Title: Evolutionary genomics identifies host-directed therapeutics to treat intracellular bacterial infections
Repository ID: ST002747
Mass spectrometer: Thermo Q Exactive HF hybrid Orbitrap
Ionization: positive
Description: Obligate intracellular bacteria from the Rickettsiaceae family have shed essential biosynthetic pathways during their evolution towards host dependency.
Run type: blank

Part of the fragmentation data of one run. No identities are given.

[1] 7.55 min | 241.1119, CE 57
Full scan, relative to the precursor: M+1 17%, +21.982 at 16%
{"ms2": [[74.024,6],[81.915,3],[94.073,3],[95.079,3],[131.068,5],[132.075,5],[149.080,4],[150.085,100],[223.102,5],[241.111,17]]}

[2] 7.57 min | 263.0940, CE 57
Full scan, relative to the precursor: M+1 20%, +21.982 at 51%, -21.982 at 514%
{"ms2": [[57.535,11],[79.168,11],[126.484,11],[134.746,11],[142.450,11],[153.097,10],[260.540,10],[263.094,100]]}

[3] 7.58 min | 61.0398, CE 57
{"ms2": [[54.211,4],[61.040,100]]}

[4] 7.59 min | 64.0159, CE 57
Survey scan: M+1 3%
{"ms2": [[63.419,100]]}

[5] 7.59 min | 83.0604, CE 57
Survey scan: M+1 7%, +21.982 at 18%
{"ms2": [[56.207,4],[57.019,4],[79.013,5],[83.060,100]]}

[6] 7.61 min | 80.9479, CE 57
{"ms2": [[67.743,65],[78.469,78],[80.948,100]]}

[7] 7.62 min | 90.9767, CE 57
{"ms2": [[52.193,41],[65.039,100],[78.582,44],[80.805,44],[87.382,57]]}

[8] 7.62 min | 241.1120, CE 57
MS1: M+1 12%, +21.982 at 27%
{"ms2": [[74.024,11],[95.080,6],[108.967,6],[132.075,6],[150.085,100],[241.113,10]]}

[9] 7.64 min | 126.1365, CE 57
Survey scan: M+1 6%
{"ms2": [[54.052,41],[62.089,100],[108.044,60]]}

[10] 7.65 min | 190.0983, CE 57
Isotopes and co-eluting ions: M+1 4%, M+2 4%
{"ms2": [[60.075,100],[61.081,22],[144.093,27],[190.098,31]]}

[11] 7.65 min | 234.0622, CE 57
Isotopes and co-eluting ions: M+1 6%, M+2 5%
{"ms2": [[73.028,5],[127.983,6],[129.067,2],[188.092,2],[222.889,2],[234.062,100]]}

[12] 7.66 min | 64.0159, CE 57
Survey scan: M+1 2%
{"ms2": [[50.902,87],[58.318,100],[62.454,92]]}
